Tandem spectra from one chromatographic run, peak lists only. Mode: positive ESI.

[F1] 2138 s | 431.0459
Peak m/z	Int.
197.0716	2
209.0724	1
248.8775	1
333.1143	1
361.1092	1
367.0751	1
368.0833	5
369.0852	1
370.0797	1
395.0713	1
396.0782	25
397.0815	5
398.0761	6
399.0789	1
403.0524	1
429.2853	1
429.3192	2
431.0472	100

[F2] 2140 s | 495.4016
Peak m/z	Int.
101.0715	2
172.1168	3
203.0178	6
240.0900	4
268.9777	66
269.9805	9
270.9733	17
271.9759	2
318.0082	9
320.0077	3
380.4270	2
381.1034	11
382.1050	4
383.1024	2
455.3130	4
493.2289	2
493.4590	2
495.4034	100

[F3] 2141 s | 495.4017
Peak m/z	Int.
172.1158	3
197.0706	2
203.0181	4
204.0880	2
240.0901	3
252.0912	2
268.9775	51
269.9804	7
270.9738	13
318.0084	5
320.0061	3
380.4262	2
381.1028	9
382.1060	2
383.0971	3
455.3152	3
493.4603	3
495.4033	100

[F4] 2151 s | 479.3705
Peak m/z	Int.
235.0863	21
249.1026	21
250.1103	100
251.1145	24
252.1258	13
260.0952	65
261.0996	22
267.1766	16
273.1019	14
276.1261	16
277.1340	18
289.1344	36
409.0869	13
418.2037	23
447.2435	41
448.2500	14
451.1339	24
479.3724	17

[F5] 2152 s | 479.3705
Peak m/z	Int.
101.0714	13
235.0867	12
249.1015	16
250.1110	100
251.1151	19
260.0956	62
261.0994	13
267.1747	11
273.1012	11
276.1250	12
277.1335	21
289.1349	27
290.1411	10
302.1431	12
418.2049	21
447.2438	44
448.2473	14
479.3712	16

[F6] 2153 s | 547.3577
Peak m/z	Int.
90.9768	20
115.1120	4
211.0867	3
245.1496	4
479.3716	100
480.3755	34
481.3787	5
545.3665	3
545.4186	8

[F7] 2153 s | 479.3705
Peak m/z	Int.
101.0713	17
235.0859	13
247.0871	14
248.0948	15
249.1026	23
250.1106	100
251.1154	25
260.0953	67
261.0990	13
273.1043	13
276.1264	27
277.1333	31
278.1397	12
289.1339	20
418.2043	26
447.2440	64
448.2487	21
479.3713	18

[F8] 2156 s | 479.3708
Peak m/z	Int.
101.0717	20
235.0866	19
248.0937	19
249.1020	35
250.1109	100
251.1155	26
260.0958	59
261.1001	19
276.1272	20
277.1339	31
278.1415	20
289.1339	31
290.1396	14
406.2032	15
418.2064	24
447.2440	78
448.2478	21
479.3708	15

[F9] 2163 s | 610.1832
Peak m/z	Int.
73.0470	17
221.0850	23
222.0868	6
239.0955	34
267.0000	14
281.0521	12
285.0107	34
286.0107	10
299.0626	30
300.0641	9
301.0614	6
355.0712	100
356.0718	38
357.0692	24
358.0701	7
400.9868	8
415.0387	7
418.9966	10

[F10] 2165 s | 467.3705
Peak m/z	Int.
279.9000	1
299.2204	2
380.4258	1
430.3096	8
431.3129	1
467.3719	100

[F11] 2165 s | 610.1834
Peak m/z	Int.
73.0469	13
221.0852	23
239.0957	32
240.0964	5
266.9998	16
281.0522	14
285.0104	39
286.0103	8
299.0628	38
300.0629	8
301.0599	6
344.9778	6
355.0708	100
356.0715	35
357.0695	20
400.9858	7
415.0383	8
418.9961	10

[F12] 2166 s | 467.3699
Peak m/z	Int.
299.2194	1
380.4249	1
430.3088	6
431.3127	1
467.3720	100

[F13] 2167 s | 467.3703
Peak m/z	Int.
380.4258	1
430.3094	4
467.3720	100

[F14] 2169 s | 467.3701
Peak m/z	Int.
212.2388	1
380.4263	1
430.3102	3
467.3719	100

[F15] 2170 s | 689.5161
Peak m/z	Int.
394.3472	2
395.3504	1
481.1514	4
482.1543	2
485.3482	1
493.1528	5
494.1553	1
495.1597	1
689.5197	100

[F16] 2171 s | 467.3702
Peak m/z	Int.
212.2389	1
226.2535	1
380.4261	2
430.3092	3
467.3721	100

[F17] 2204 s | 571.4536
Peak m/z	Int.
101.0714	2
187.0406	3
234.0796	3
235.0870	7
236.0159	3
237.0234	20
240.1534	6
249.1030	24
250.1106	15
251.1174	3
295.2638	2
355.2288	14
404.2035	12
405.2114	66
406.2146	13
407.2095	6
543.3601	11
571.4560	100

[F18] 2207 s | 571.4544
Peak m/z	Int.
187.0406	3
234.0792	6
235.0872	9
236.0139	3
237.0236	16
240.1524	3
249.1030	52
250.1101	29
251.1154	2
295.2643	5
355.2287	12
356.2325	2
404.2038	9
405.2114	53
406.2145	10
407.2101	4
543.3607	6
571.4556	100

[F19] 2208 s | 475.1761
Peak m/z	Int.
101.0715	3
197.0718	21
198.0751	4
209.0714	6
224.0936	3
230.1546	100
231.1584	11
235.0504	4
238.0750	8
248.1653	48
249.1681	10
267.1133	14
279.1146	14
364.3582	5
429.2375	4
473.3454	9

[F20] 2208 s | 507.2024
Peak m/z	Int.
172.1157	4
197.0716	77
198.0749	10
209.0718	7
221.1082	4
225.0664	4
238.0740	15
249.1030	8
267.1136	100
268.1172	18
279.1137	64
280.1172	11
318.0082	8
320.0061	3
469.3304	6
475.1778	20
476.1808	6

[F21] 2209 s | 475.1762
Peak m/z	Int.
101.0718	4
197.0713	39
198.0750	8
209.0718	7
230.1547	100
231.1585	23
235.0520	5
238.0740	11
248.1651	53
249.1031	11
249.1684	15
267.0771	5
267.1132	32
268.1177	7
279.1136	26
364.3575	7
458.4356	4
473.3457	12

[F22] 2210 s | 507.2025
Peak m/z	Int.
172.1158	3
197.0715	80
198.0750	11
209.0717	6
221.1076	4
225.0661	4
238.0744	16
249.1032	8
267.1136	100
268.1169	18
279.1136	65
280.1169	13
318.0086	6
469.3298	4
475.1779	19
476.1805	7

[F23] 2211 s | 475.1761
Peak m/z	Int.
197.0714	72
198.0757	13
209.0712	15
225.0663	7
230.1550	100
231.1575	19
235.0511	13
238.0732	18
248.1648	60
249.1023	13
249.1674	11
267.0765	13
267.1134	63
279.1138	41
280.1161	11
281.0938	7
364.3604	10
473.3452	10

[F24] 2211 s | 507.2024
Peak m/z	Int.
197.0715	80
198.0747	12
209.0717	6
221.1080	4
225.0666	4
238.0744	15
249.1030	9
267.1135	100
268.1169	17
279.1136	63
280.1169	13
318.0084	4
475.1778	21
476.1810	7

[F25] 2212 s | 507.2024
Peak m/z	Int.
197.0714	76
198.0750	11
209.0715	7
221.1081	3
225.0667	4
238.0744	15
249.1031	9
267.1137	100
268.1171	18
279.1136	63
280.1169	12
318.0085	3
475.1776	20
476.1814	6

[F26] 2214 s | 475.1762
Peak m/z	Int.
85.1015	9
197.0715	100
198.0746	14
209.0717	22
225.0661	10
230.1549	57
231.1582	10
235.0495	20
238.0741	28
248.1652	25
249.1035	16
267.0780	12
267.1138	99
268.1160	10
279.1136	67
280.1158	15
281.0937	11
473.3469	22

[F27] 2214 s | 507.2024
Peak m/z	Int.
197.0716	81
198.0748	11
209.0718	8
221.1084	4
225.0665	4
238.0745	16
249.1032	8
267.1136	100
268.1169	19
279.1137	67
280.1171	12
318.0084	4
475.1779	21
476.1814	7

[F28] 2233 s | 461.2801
Peak m/z	Int.
120.9665	5
197.0716	100
198.0749	14
209.0716	4
233.0919	4
251.1188	13
253.0980	12
265.0986	4
265.2169	3

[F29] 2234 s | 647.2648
Peak m/z	Int.
197.0715	100
198.0748	15
211.0873	10
223.0872	22
224.0926	5
225.1028	5
235.0875	20
237.1028	10
423.2076	5
431.1516	12
439.2028	45
440.2069	16
441.2182	33
442.2216	8
451.2028	12
453.2182	10
621.3793	13
647.2672	12

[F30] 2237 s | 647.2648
Peak m/z	Int.
197.0716	100
198.0747	14
209.0714	5
223.0873	24
224.0926	6
225.1026	5
235.0875	20
237.1029	10
423.2077	6
431.1516	14
439.2026	49
440.2068	16
441.2183	35
442.2217	11
451.2032	12
453.2180	12
621.3789	7
647.2672	15

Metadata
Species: Pseudomonas aurantiaca
Acquired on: maXis
Preparation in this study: Cultures grown in DMBgly, KsB, MM9 or R4 media; extracts analysed by LC-MS/MS on a maXis qTOF.
Sample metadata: strain: PB-St2
Title: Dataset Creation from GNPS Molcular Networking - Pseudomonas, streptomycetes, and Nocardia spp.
